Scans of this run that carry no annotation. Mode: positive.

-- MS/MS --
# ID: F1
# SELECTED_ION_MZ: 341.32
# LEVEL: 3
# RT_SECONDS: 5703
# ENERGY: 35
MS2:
134.779 ... 19, 145.147 ... 21, 151.162 ... 11, 159.317 ... 14
163.003 ... 8, 187.276 ... 8, 215.312 ... 37, 231.233 ... 11
233.259 ... 92, 235.175 ... 7, 247.520 ... 54, 251.352 ... 100
323.207 ... 17

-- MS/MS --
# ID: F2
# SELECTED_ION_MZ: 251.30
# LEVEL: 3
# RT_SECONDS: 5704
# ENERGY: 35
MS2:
95.141 ... 55, 111.101 ... 74, 125.092 ... 23, 140.970 ... 100
151.109 ... 54, 163.218 ... 22, 164.890 ... 37

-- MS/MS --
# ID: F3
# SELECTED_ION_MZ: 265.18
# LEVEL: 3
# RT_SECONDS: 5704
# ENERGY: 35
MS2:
81.009 ... 16, 94.970 ... 10, 123.293 ... 7, 149.133 ... 13
163.336 ... 9, 176.875 ... 11, 191.406 ... 9, 205.241 ... 6
207.414 ... 10, 247.287 ... 100

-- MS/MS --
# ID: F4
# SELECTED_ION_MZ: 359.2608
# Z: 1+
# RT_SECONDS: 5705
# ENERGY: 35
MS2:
190.946 ... 6, 247.208 ... 4, 315.104 ... 6, 341.376 ... 100

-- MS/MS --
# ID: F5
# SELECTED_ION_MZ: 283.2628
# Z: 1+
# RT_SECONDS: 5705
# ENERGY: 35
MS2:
100.937 ... 3, 110.930 ... 3, 120.982 ... 9, 135.102 ... 14
148.984 ... 5, 150.850 ... 4, 163.193 ... 7, 185.115 ... 6
198.987 ... 5, 225.029 ... 3, 227.150 ... 5, 238.214 ... 3
247.256 ... 39, 265.178 ... 100

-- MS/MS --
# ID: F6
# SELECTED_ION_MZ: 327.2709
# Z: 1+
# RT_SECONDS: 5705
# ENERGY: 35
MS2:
128.862 ... 6, 156.157 ... 5, 184.069 ... 4, 212.132 ... 3
213.943 ... 4, 228.020 ... 4, 237.166 ... 5, 250.144 ... 10
279.294 ... 11, 292.134 ... 10, 297.278 ... 23, 310.209 ... 100

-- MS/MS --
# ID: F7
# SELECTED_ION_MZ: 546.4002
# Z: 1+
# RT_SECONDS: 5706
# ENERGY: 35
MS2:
241.180 ... 3, 301.181 ... 6, 403.447 ... 3, 404.276 ... 6
529.147 ... 18, 530.370 ... 100

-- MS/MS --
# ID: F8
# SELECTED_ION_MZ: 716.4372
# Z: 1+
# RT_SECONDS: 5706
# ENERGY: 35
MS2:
226.264 ... 4, 251.316 ... 8, 265.071 ... 4, 309.196 ... 3
353.266 ... 6, 370.821 ... 11, 507.304 ... 4, 521.365 ... 4
574.347 ... 5, 593.363 ... 3, 595.346 ... 6, 612.074 ... 3
618.171 ... 12, 655.414 ... 6, 663.768 ... 4, 685.433 ... 4
688.255 ... 4, 699.250 ... 100, 710.007 ... 5

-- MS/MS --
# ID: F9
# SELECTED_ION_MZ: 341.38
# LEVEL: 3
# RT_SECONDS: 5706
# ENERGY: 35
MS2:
109.045 ... 29, 121.027 ... 51, 123.050 ... 13, 135.063 ... 9
144.956 ... 43, 149.083 ... 17, 158.889 ... 34, 165.282 ... 46
217.273 ... 7, 225.525 ... 44, 233.303 ... 91, 241.100 ... 17
247.475 ... 29, 251.405 ... 100, 269.354 ... 13, 271.469 ... 55
323.397 ... 17

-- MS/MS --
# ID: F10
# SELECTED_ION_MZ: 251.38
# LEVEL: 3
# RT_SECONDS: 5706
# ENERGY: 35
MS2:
96.892 ... 62, 110.786 ... 100, 120.957 ... 64, 166.997 ... 24
233.441 ... 61

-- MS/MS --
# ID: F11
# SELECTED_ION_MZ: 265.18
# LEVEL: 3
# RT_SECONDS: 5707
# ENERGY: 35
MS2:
95.063 ... 8, 137.219 ... 6, 149.037 ... 12, 167.171 ... 7
171.456 ... 8, 177.383 ... 8, 187.194 ... 13, 189.203 ... 3
191.284 ... 4, 207.046 ... 4, 229.267 ... 7, 237.299 ... 7
247.169 ... 100, 247.780 ... 7

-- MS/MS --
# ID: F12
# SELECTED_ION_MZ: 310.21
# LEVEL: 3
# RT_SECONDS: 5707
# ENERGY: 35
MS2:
101.849 ... 5, 111.103 ... 25, 114.719 ... 6, 126.985 ... 15
129.049 ... 16, 141.034 ... 18, 142.065 ... 19, 143.998 ... 23
150.982 ... 5, 155.025 ... 23, 156.058 ... 15, 169.221 ... 13
170.138 ... 33, 183.029 ... 16, 186.439 ... 9, 187.128 ... 4
198.018 ... 10, 228.186 ... 17, 240.065 ... 7, 241.232 ... 7
242.333 ... 19, 253.970 ... 9, 264.120 ... 10, 268.104 ... 21
281.176 ... 17, 282.362 ... 100, 286.106 ... 7, 292.302 ... 89

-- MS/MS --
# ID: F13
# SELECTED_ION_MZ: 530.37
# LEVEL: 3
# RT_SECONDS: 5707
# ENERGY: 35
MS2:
177.062 ... 55, 178.410 ... 43, 248.118 ... 90, 292.049 ... 30
296.929 ... 22, 315.209 ... 13, 315.991 ... 24, 318.500 ... 16
361.141 ... 19, 370.931 ... 22, 404.454 ... 100, 433.244 ... 32
441.894 ... 22

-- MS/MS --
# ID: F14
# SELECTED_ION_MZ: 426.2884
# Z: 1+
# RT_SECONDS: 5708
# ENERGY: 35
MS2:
163.003 ... 14, 204.964 ... 13, 237.050 ... 8, 246.302 ... 10
249.163 ... 6, 282.325 ... 8, 299.167 ... 13, 357.253 ... 5
366.667 ... 8, 378.940 ... 4, 394.862 ... 4, 396.279 ... 11
408.369 ... 100

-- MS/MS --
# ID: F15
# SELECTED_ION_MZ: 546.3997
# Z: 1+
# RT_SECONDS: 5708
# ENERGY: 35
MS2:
528.628 ... 6, 529.516 ... 30, 530.333 ... 100, 531.117 ... 3

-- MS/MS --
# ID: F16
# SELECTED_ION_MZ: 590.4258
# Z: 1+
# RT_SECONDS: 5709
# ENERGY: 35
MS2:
210.022 ... 3, 255.236 ... 3, 262.291 ... 8, 309.896 ... 4
323.050 ... 8, 336.038 ... 7, 378.877 ... 3, 450.093 ... 7
485.117 ... 5, 486.029 ... 13, 506.288 ... 24, 572.558 ... 8
573.244 ... 16, 574.369 ... 100, 577.233 ... 5

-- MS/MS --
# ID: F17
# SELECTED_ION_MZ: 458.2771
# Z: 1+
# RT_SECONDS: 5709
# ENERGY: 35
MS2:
151.177 ... 14, 152.947 ... 6, 169.001 ... 9, 179.161 ... 7
189.009 ... 8, 197.180 ... 7, 205.223 ... 14, 207.262 ... 7
229.289 ... 8, 291.199 ... 15, 365.974 ... 7, 384.784 ... 11
400.018 ... 5, 411.866 ... 14, 417.198 ... 5, 429.767 ... 4
439.908 ... 52, 441.150 ... 100

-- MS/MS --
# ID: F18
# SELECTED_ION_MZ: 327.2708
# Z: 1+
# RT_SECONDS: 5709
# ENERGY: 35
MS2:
95.057 ... 5, 120.128 ... 4, 133.956 ... 5, 142.888 ... 4
143.820 ... 4, 155.063 ... 10, 167.108 ... 5, 183.821 ... 6
214.136 ... 10, 240.169 ... 4, 279.158 ... 16, 296.676 ... 14
297.276 ... 13, 310.236 ... 100

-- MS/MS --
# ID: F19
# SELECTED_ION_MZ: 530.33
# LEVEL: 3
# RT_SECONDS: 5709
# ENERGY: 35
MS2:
165.071 ... 24, 247.232 ... 62, 248.437 ... 12, 292.162 ... 95
315.194 ... 21, 336.135 ... 93, 403.427 ... 100, 404.654 ... 13
485.462 ... 79, 486.496 ... 18

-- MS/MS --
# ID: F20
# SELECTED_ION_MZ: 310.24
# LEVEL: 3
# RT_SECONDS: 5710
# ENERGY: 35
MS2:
110.986 ... 10, 116.005 ... 28, 130.198 ... 40, 155.154 ... 28
157.781 ... 33, 202.173 ... 14, 217.312 ... 27, 226.797 ... 22
228.174 ... 16, 282.129 ... 81, 292.341 ... 100, 293.311 ... 15

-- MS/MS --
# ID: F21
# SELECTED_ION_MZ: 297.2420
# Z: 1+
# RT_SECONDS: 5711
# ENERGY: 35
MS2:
197.166 ... 11, 239.212 ... 9, 255.316 ... 6, 279.188 ... 100

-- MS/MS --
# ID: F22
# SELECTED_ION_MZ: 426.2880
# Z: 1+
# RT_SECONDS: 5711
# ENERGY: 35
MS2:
281.331 ... 44, 382.653 ... 25, 408.230 ... 32, 417.140 ... 100

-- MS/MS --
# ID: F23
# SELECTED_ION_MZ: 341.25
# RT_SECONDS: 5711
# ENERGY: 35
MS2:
120.980 ... 6, 142.984 ... 5, 159.139 ... 4, 195.038 ... 3
210.836 ... 9, 218.277 ... 3, 246.723 ... 3, 305.004 ... 7
323.260 ... 100

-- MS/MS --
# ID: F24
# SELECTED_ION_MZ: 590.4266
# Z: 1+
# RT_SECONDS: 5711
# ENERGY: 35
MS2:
291.203 ... 9, 368.942 ... 4, 448.274 ... 12, 486.420 ... 8
542.061 ... 16, 573.670 ... 25, 574.379 ... 100

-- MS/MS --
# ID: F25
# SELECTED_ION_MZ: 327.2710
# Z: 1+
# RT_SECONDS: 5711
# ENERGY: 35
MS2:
129.035 ... 7, 214.088 ... 8, 250.243 ... 8, 279.189 ... 21
282.316 ... 3, 292.266 ... 10, 297.242 ... 26, 310.154 ... 100
311.177 ... 13

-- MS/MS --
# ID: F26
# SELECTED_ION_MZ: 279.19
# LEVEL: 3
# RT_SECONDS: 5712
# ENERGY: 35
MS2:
97.026 ... 11, 104.732 ... 6, 116.995 ... 12, 134.879 ... 14
140.997 ... 5, 148.837 ... 5, 165.393 ... 9, 169.199 ... 11
182.932 ... 62, 191.193 ... 4, 203.282 ... 20, 221.273 ... 100
231.106 ... 8, 237.407 ... 10, 243.139 ... 9, 261.136 ... 21

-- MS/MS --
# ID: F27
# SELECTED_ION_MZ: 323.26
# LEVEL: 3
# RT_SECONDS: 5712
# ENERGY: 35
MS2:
109.251 ... 30, 111.175 ... 12, 117.173 ... 23, 143.105 ... 13
155.093 ... 9, 161.021 ... 59, 167.203 ... 58, 169.201 ... 100
171.275 ... 18, 182.895 ... 52, 209.128 ... 14, 211.075 ... 15
215.171 ... 45, 223.333 ... 11, 245.387 ... 12, 247.349 ... 23
305.550 ... 47

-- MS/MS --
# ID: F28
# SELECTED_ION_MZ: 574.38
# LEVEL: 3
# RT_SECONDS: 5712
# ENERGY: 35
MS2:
176.943 ... 26, 247.164 ... 7, 252.740 ... 12, 291.362 ... 8
292.135 ... 100, 298.066 ... 15, 315.309 ... 11, 336.202 ... 12
359.437 ... 52, 364.413 ... 11, 442.160 ... 5, 468.014 ... 8
530.645 ... 21

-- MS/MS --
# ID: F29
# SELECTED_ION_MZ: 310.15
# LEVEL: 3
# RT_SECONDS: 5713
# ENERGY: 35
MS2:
116.165 ... 3, 129.966 ... 7, 155.840 ... 13, 160.104 ... 4
170.083 ... 15, 200.349 ... 3, 210.061 ... 8, 214.209 ... 6
224.194 ... 5, 245.904 ... 4, 248.391 ... 8, 253.049 ... 17
263.326 ... 7, 267.694 ... 3, 268.340 ... 4, 282.171 ... 54
290.458 ... 7, 292.253 ... 100

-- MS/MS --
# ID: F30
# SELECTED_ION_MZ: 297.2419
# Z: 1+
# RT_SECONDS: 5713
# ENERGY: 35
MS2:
138.949 ... 8, 196.994 ... 8, 239.304 ... 10, 253.179 ... 4
279.181 ... 100

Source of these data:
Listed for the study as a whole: food metagenome, blank sample
MS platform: LTQ-FT (Thermo Fisher Scientific)
Run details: organism: food metagenome; food: Liquid milk
Title: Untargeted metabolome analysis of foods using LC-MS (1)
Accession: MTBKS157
